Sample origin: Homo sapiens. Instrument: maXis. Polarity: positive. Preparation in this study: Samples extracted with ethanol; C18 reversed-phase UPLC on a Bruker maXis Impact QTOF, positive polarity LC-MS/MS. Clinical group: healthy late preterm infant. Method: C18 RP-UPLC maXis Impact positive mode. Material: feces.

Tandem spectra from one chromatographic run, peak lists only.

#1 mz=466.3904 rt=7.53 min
30-100%: 89.0616, 133.0881, 177.1152, 180.9928, 252.1709
5-30%: 71.0882, 85.1034, 134.0925, 152.9966, 161.0672, 162.9815, 183.2131, 195.1293, 199.0027, 237.0549, 239.1531, 277.0978, 283.1779, 296.1941, 311.1307
0-5%: 83.0874, 90.0646, 99.1197, 111.1194, 117.0934, 188.0757, 255.0660, 321.1295

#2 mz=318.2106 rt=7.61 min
30-100%: 105.0352, 149.0616, 150.0649, 207.0578, 251.0831, 277.0995, 318.2114
5-30%: 106.0380, 119.0026, 145.0194, 151.0694, 161.0671, 163.0291, 181.0402, 183.0794, 189.0473, 205.0950, 225.0639, 227.1063, 233.0719, 259.0873, 275.1996, 278.1042, 295.1093, 296.1984, 296.6964, 301.2079
0-5%: 208.0648

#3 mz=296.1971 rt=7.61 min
30-100%: 161.0672, 163.0285, 183.0809, 207.0553, 233.0726, 251.0818, 277.0986, 296.1972
5-30%: 100.9911, 119.0030, 126.0436, 137.0120, 139.0542, 145.0187, 148.0594, 181.0414, 189.0457, 205.0932, 208.0580, 225.0677, 231.0577, 252.0860, 274.1866, 278.1034
0-5%: 160.0557, 205.0400, 206.0913, 215.0212

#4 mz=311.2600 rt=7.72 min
30-100%: 105.0349, 149.0621
5-30%: 303.1895, 311.2585
0-5%: 95.0508, 95.0863, 97.1040

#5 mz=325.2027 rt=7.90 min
30-100%: 186.2232, 325.2031
5-30%: 95.0833, 184.2106, 187.2279, 269.1406
0-5%: 71.0866, 215.0282

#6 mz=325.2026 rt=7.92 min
30-100%: 186.2233, 325.2017
5-30%: 184.2132, 187.2268
0-5%: 71.0864, 83.0828, 189.0455, 269.1415

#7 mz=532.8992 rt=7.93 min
30-100%: 531.3899
5-30%: 99.0817, 115.0763, 117.0923, 175.1344, 325.2059
0-5%: 137.1066, 143.0853, 237.1662, 529.3629, 530.3367, 530.3789

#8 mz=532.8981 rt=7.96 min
30-100%: 531.3920
5-30%: 87.0456, 99.0845, 108.0845, 117.0933, 157.1225, 530.3458, 530.3839
0-5%: 175.1352, 235.1095, 238.8532, 325.1988

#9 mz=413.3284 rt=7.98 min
30-100%: 413.3279
5-30%: 411.3632
0-5%: 95.0886, 145.1006, 157.1051, 163.1142, 229.1610, 331.2216, 411.3088

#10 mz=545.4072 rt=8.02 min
30-100%: 545.4073
5-30%: 337.1074
0-5%: 85.1034, 115.0767, 133.0863, 149.0616, 233.0831, 289.2560, 333.2809, 338.1114, 359.2086, 389.2575, 543.3870

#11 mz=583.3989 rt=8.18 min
30-100%: 583.3984
0-5%: 117.0935, 133.0889, 175.1351, 186.1250, 233.1776, 255.1606, 267.1558, 331.2146, 337.1085, 371.2419, 389.2506, 447.2964, 505.3394, 506.3426, 545.3774, 563.3816, 580.3848, 580.8854, 581.3518

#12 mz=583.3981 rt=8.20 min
30-100%: 583.3993
0-5%: 89.0609, 117.0926, 118.0938, 133.0869, 175.1359, 233.1727, 313.2032, 331.2093, 337.1111, 389.2526, 447.2979, 505.3370, 506.3499, 563.3807, 580.3951, 580.8942, 581.3965

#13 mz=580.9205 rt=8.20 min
30-100%: 180.9910, 262.9971
5-30%: 115.0744, 117.0913, 162.9828, 175.1356, 205.0940, 233.1780, 235.0004, 237.0524, 244.9856, 281.0065, 291.0609, 295.0825, 313.2014, 319.0604, 323.0816, 331.2144, 337.1093, 371.2456, 375.1241, 389.2512, 447.3075, 449.2925, 505.3346, 506.3419

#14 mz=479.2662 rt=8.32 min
30-100%: 479.2684
5-30%: 107.0895, 307.1148, 367.1335, 368.1415, 423.2033, 424.2027, 476.3227

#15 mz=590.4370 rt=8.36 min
30-100%: 117.0924, 143.0345, 171.0298, 175.1345, 323.1485, 379.2139, 397.2218, 533.2519
5-30%: 87.0427, 99.0079, 99.0793, 108.0851, 115.0759, 118.0940, 125.0246, 157.1247, 180.9907, 189.0403, 227.0934, 233.0930, 233.1759, 245.1021, 295.1540, 380.2138, 398.2206, 411.3643, 534.2537, 587.3997

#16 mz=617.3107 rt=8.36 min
30-100%: 617.3104
5-30%: 179.0697, 259.0350, 269.1368, 275.0326, 315.0997, 331.0953, 333.1087, 389.1741, 487.1757, 540.0093, 543.2370, 561.2504, 613.9236
0-5%: 167.0691, 177.0296, 195.0620, 270.1401, 316.1057, 351.1453, 393.9699, 455.9880, 475.9961, 477.9930, 558.0170, 562.2529, 614.4358, 615.4324

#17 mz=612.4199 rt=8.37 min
30-100%: 612.4197
5-30%: 180.9902
0-5%: 99.0072, 117.0915, 155.0706, 162.9821, 173.0854, 175.1350, 179.0708, 199.0020, 209.0584, 233.1781, 259.0359, 269.1325, 283.2653, 315.1009, 317.1726, 331.0910, 389.1769, 389.2516, 409.1293, 447.2969, 561.2463, 609.3378, 609.4120, 609.9100, 610.3428, 610.4189

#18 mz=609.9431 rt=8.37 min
30-100%: 117.0913, 175.1335, 180.9903, 283.2688, 389.2513
5-30%: 89.0241, 99.0071, 99.0810, 133.0836, 155.0713, 157.1036, 199.0089, 227.0954, 233.1760, 253.0519, 291.2209, 313.1961, 331.2105, 365.1253, 447.2983, 505.3449, 563.3807, 607.3254, 607.3790, 607.4213, 608.4293

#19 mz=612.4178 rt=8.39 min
30-100%: 612.4196
0-5%: 99.0081, 117.0914, 133.0877, 155.0712, 175.1336, 179.0691, 180.9895, 233.1762, 259.0386, 265.1218, 269.1399, 275.0349, 283.2647, 313.2003, 315.1005, 337.1103, 389.1732, 389.2527, 417.2430, 447.2952, 505.3336, 561.2483, 563.3846, 609.3372, 609.4131, 610.3485, 610.4211

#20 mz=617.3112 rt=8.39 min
30-100%: 315.0993, 617.3117
5-30%: 177.0309, 179.0679, 259.0360, 269.1381, 275.0313, 331.0942, 333.1100, 389.1734, 477.9898, 515.2374, 540.0099, 543.2373, 558.0226, 561.2477, 562.2554, 613.9236, 614.4249, 615.4342
0-5%: 167.0692, 260.0400, 270.1437, 316.1021, 475.9953, 487.1803, 544.2430, 613.4248

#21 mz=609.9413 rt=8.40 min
30-100%: 115.0750, 117.0924, 157.1225, 175.1352, 180.9912, 209.0568, 233.1766, 283.2672, 389.2536, 447.2936, 505.3385
5-30%: 109.0998, 155.0721, 157.1036, 186.1255, 237.0549, 255.1614, 278.9879, 291.2167, 313.2060, 371.2408, 409.1298, 429.2917, 448.2983, 465.1915, 506.3383, 563.3867, 607.4197

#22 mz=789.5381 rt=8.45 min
30-100%: 789.5405
5-30%: 184.0736, 309.2816
0-5%: 89.0627, 133.0870, 185.0770, 247.2441, 310.2849, 311.2957, 337.1077, 365.1414, 445.2354, 475.3233, 551.3267, 552.3296, 605.5583, 786.5229, 787.4540, 787.5297, 787.9459

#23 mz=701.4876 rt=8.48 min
30-100%: 701.4868
0-5%: 184.0748, 309.2798, 310.2850, 311.2839, 365.1382

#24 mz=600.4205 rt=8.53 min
30-100%: 115.0755, 365.1376
5-30%: 81.0314, 89.0623, 97.0638, 116.0801, 117.0926, 149.0603, 157.1235, 173.1178, 175.1353, 179.0685, 259.0378, 261.1143, 311.1877, 315.0963, 329.1946, 387.2419, 388.2380, 389.2503, 427.2651, 445.2739, 499.2506, 503.3250, 527.2401, 545.2521, 561.3546, 597.3917

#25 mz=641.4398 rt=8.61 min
30-100%: 641.4404
0-5%: 99.0807, 117.0913, 157.1042, 175.1341, 186.1254, 233.1763, 297.2783, 303.1409, 313.2045, 325.1994, 326.2066, 331.2169, 337.1071, 338.1112, 371.2458, 389.2540, 447.2939, 505.3384, 506.3443, 563.3786, 564.3911, 621.4202, 622.4166, 638.3962, 638.4397, 638.9302, 639.4251

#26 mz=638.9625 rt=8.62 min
30-100%: 117.0916, 175.1333, 325.2009, 337.1070, 389.2554, 447.2947, 505.3360, 621.4219
5-30%: 99.0829, 115.0753, 157.1028, 157.1246, 186.1252, 233.1778, 291.2212, 297.2816, 303.1423, 309.2838, 313.2005, 331.2099, 371.2447, 429.2905, 448.2986, 563.3818, 564.3858, 622.4237, 635.4454, 637.4210

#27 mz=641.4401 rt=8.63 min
30-100%: 641.4402
0-5%: 99.0810, 117.0920, 157.1065, 175.1356, 186.1264, 233.1774, 255.1589, 303.1447, 313.2003, 325.2003, 326.2054, 331.2041, 337.1070, 338.1084, 371.2407, 389.2533, 429.2828, 447.2974, 448.2974, 505.3388, 563.3834, 621.4221, 622.4267, 638.4360, 638.9382, 639.4134, 639.4681

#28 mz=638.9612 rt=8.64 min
30-100%: 117.0917, 157.1065, 157.1226, 175.1350, 313.1987, 325.2011, 337.1058, 389.2546, 447.2942, 505.3417, 563.3818, 621.4172
5-30%: 87.0444, 99.0798, 108.0858, 186.1238, 233.1758, 255.1598, 303.1410, 326.1960, 331.2100, 338.1073, 371.2430, 390.2563, 429.2873, 561.3693, 622.4199, 637.3992

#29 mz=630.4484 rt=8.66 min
30-100%: 115.0749, 117.0912, 175.1336, 233.1740, 331.2120, 389.2547, 447.2970, 505.3373, 563.3812, 621.4194
5-30%: 81.0318, 87.0422, 99.0809, 108.0862, 118.0943, 157.1057, 157.1237, 255.1561, 291.2168, 313.1989, 371.2377, 390.2543, 429.2849, 448.2977, 487.3278, 506.3449, 561.3629, 564.3807

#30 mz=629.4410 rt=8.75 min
30-100%: 115.0756
5-30%: 97.0654, 99.0818, 117.0899, 156.0948, 157.1246, 173.1187, 175.1348, 185.1126, 231.1562, 249.0036, 267.0106, 311.1841, 329.1991, 331.2108, 369.2276, 387.2372, 445.2777, 446.2846, 485.3083, 503.3233, 504.3243, 505.3366, 561.3566, 563.3875, 626.4130, 626.9183, 627.4485

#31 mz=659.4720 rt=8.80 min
30-100%: 117.0919, 175.1340, 233.1762, 389.2562, 447.2971, 505.3397, 563.3782, 621.4244
5-30%: 87.0464, 99.0816, 108.0867, 118.0942, 157.1039, 157.1251, 186.1256, 255.1595, 291.2151, 313.1986, 331.2103, 371.2510, 429.2903, 448.2968, 487.3351, 506.3416, 545.3712, 564.3856, 657.4703, 659.4709

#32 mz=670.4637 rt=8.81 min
30-100%: 670.4641
0-5%: 99.0820, 117.0919, 157.1049, 157.1254, 175.1343, 186.1266, 233.1788, 255.1581, 313.2009, 325.1985, 331.2115, 365.1402, 371.2441, 389.2551, 390.2642, 447.3001, 448.2974, 487.3275, 505.3412, 561.3708, 563.3799, 621.4250, 622.4360, 667.4617, 668.4499

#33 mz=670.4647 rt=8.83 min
30-100%: 670.4640
0-5%: 99.0806, 115.0777, 117.0925, 157.1043, 175.1357, 186.1274, 233.1773, 255.1582, 313.2010, 325.1992, 331.2128, 365.1420, 371.2430, 389.2559, 390.2604, 407.2093, 429.2873, 447.2983, 448.3026, 505.3412, 506.3430, 563.3811, 564.3803, 621.4271, 622.4284, 667.5117, 667.9593

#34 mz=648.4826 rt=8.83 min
30-100%: 337.1086
5-30%: 87.0452, 108.0870, 117.0925, 157.1237, 175.1341, 338.1109
0-5%: 99.0807, 115.0759, 137.1067, 233.1765, 645.4912

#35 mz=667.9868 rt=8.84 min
30-100%: 115.0762, 117.0925, 157.1073, 175.1344, 186.1263, 233.1777, 313.2022, 331.2097, 365.1381, 389.2528, 447.2984, 505.3390, 563.3845, 621.4247
5-30%: 81.0317, 99.0807, 118.0942, 215.1508, 291.2220, 325.2036, 371.2439, 429.2861, 448.2998, 487.3252, 506.3423, 564.3835, 622.4351, 665.4705

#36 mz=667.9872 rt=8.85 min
30-100%: 117.0925, 157.1054, 175.1357, 186.1260, 233.1788, 365.1421, 389.2556, 447.2980, 505.3417, 563.3810, 621.4236
5-30%: 87.0447, 99.0816, 108.0875, 115.0759, 255.1607, 291.2200, 313.2037, 325.2032, 331.2141, 371.2442, 429.2803, 448.2993, 506.3457, 561.3679, 564.3813, 622.4280, 665.4375

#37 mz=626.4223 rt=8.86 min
30-100%: 623.0373, 626.4195
5-30%: 87.0464, 541.0129, 559.0211, 603.4121, 623.3447, 623.4012, 624.0397
0-5%: 115.0775, 261.1080, 313.2833, 337.1103, 389.2495, 413.9816, 447.2950, 458.9827, 478.9925, 505.3351, 542.0161, 563.3834, 603.9207, 622.0335, 623.4782

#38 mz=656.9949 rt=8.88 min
30-100%: 115.0767, 117.0922, 157.1218, 175.1348, 233.1764, 331.2132, 389.2552, 447.2980, 505.3427, 563.3808, 621.4281
5-30%: 87.0455, 99.0816, 108.0877, 157.1046, 186.1268, 305.1615, 313.1992, 338.1108, 371.2448, 387.2388, 429.2908, 445.2845, 487.3250, 503.3228, 622.4270, 654.4997, 655.4889

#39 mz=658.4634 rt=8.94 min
30-100%: 115.0762
5-30%: 81.0308, 87.0450, 97.0649, 99.0810, 116.0792, 117.0906, 156.0972, 157.1228, 173.1177, 175.1333, 185.1189, 231.1614, 233.1730, 311.1855, 329.1968, 383.2109, 387.2406, 388.2348, 389.2548, 445.2773, 447.2991, 503.3187, 505.3380, 561.3690, 621.4263, 655.4385, 655.9427

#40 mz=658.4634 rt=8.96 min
30-100%: 115.0760, 387.2395, 655.4365, 655.9385
5-30%: 81.0306, 97.0647, 117.0921, 133.0850, 157.1203, 173.1177, 175.1355, 185.1161, 231.1586, 233.1754, 289.2016, 311.1835, 313.1981, 329.1913, 369.2281, 388.2425, 445.2802, 447.2923, 503.3257, 561.3666, 563.3738, 621.4185, 656.4427, 656.9493

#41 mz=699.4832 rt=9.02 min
30-100%: 699.4819
5-30%: 117.0919, 184.0746
0-5%: 81.0319, 99.0811, 115.0766, 157.1040, 175.1335, 186.1251, 197.1158, 215.1487, 233.1736, 291.2194, 311.2947, 313.2002, 331.2129, 389.2549, 429.2822, 447.2969, 448.2975, 505.3353, 506.3401, 563.3804, 564.3821, 621.4206, 622.4230, 679.4591, 680.4667

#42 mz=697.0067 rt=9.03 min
30-100%: 117.0918, 175.1336, 186.1253, 233.1760, 389.2522, 447.2958, 505.3406, 563.3799, 621.4213, 679.4657
5-30%: 87.0437, 99.0815, 115.0760, 157.1037, 157.1227, 291.2185, 313.2013, 331.2117, 371.2456, 390.2541, 448.2945, 487.3259, 503.3272, 506.3376, 561.3669, 564.3840, 680.4671, 695.4810

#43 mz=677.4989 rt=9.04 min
30-100%: 337.1054, 365.1374
5-30%: 87.0448, 99.0812, 108.0867, 115.0765, 117.0916, 137.1075, 157.1232, 175.1330, 233.1769, 338.1097, 366.1417
0-5%: 79.0676, 101.0949, 166.1308, 309.2311, 367.1489

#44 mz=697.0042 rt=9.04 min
30-100%: 117.0919, 157.1043, 157.1212, 175.1329, 186.1248, 233.1758, 313.2002, 389.2525, 447.2938, 505.3379, 563.3818, 621.4207, 679.4663
5-30%: 99.0802, 108.0867, 115.0753, 215.1489, 331.2111, 371.2408, 448.3029, 487.3226, 503.3225, 506.3446, 564.3870, 680.4709, 693.4573, 694.4611, 695.4690

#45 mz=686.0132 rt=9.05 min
30-100%: 115.0765, 117.0918, 175.1337, 233.1763, 389.2531, 447.2950, 505.3366, 563.3779, 621.4227, 679.4644
5-30%: 81.0315, 87.0444, 99.0818, 108.0869, 157.1040, 157.1213, 186.1254, 291.2187, 313.2004, 331.2107, 371.2445, 390.2585, 448.2974, 503.3252, 506.3439, 564.3816, 619.4035, 622.4300

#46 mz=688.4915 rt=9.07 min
30-100%: 115.0770, 117.0916, 157.1218, 175.1337, 233.1748, 313.2003, 331.2105, 389.2536, 447.2948, 505.3394, 563.3798, 621.4218, 679.4620
5-30%: 87.0454, 99.0806, 108.0864, 157.1067, 176.1380, 186.1253, 371.2431, 390.2552, 429.2866, 448.2989, 503.3184, 506.3376, 564.3849, 622.4248, 680.4700

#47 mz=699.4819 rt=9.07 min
30-100%: 699.4824
0-5%: 115.0753, 117.0911, 157.1045, 175.1337, 184.0736, 186.1251, 233.1770, 255.1595, 313.2017, 314.1989, 331.2123, 371.2438, 387.2405, 389.2534, 429.2837, 445.2751, 447.2950, 448.2957, 505.3342, 506.3394, 563.3776, 564.3800, 619.4036, 621.4195, 622.4249, 679.4634, 680.4609

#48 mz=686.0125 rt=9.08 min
30-100%: 115.0765, 117.0912, 175.1331, 233.1762, 389.2518, 447.2949, 505.3362, 563.3799, 621.4227, 679.4615
5-30%: 87.0451, 99.0813, 108.0864, 137.1100, 157.1053, 157.1215, 186.1246, 255.1580, 313.2007, 331.2086, 387.2367, 445.2789, 448.2982, 506.3414, 561.3630, 564.3830, 622.4233, 680.4664

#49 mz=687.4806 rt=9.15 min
30-100%: 115.0752, 387.2344, 445.2780, 684.4525, 684.9581, 685.4588
5-30%: 99.0805, 117.0913, 157.1213, 173.1180, 175.1325, 185.1165, 231.1600, 233.1734, 311.1837, 313.1982, 329.1915, 389.2523, 447.2904, 503.3156, 505.3389, 561.3635, 563.3773, 619.3964, 621.4218, 661.4473, 679.4582, 685.9542

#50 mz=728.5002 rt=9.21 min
30-100%: 728.4997
5-30%: 117.0905, 725.4868
0-5%: 157.1039, 157.1216, 175.1341, 186.1239, 233.1737, 313.1981, 331.2093, 371.2377, 389.2502, 390.2589, 447.2942, 448.2941, 505.3345, 506.3350, 563.3782, 564.3820, 621.4173, 622.4238, 679.4594, 680.4648, 724.9731, 725.8347, 725.9831, 726.1685, 726.5033

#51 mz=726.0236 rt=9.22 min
30-100%: 117.0903, 157.1044, 175.1327, 186.1236, 233.1737, 389.2505, 447.2930, 505.3327, 563.3751, 621.4211, 679.4643, 724.4656
5-30%: 99.0795, 108.0871, 115.0748, 157.1209, 215.1454, 291.2190, 313.1989, 331.2096, 371.2441, 448.2932, 503.3230, 564.3778, 622.4211, 680.4658, 723.3900, 724.4012
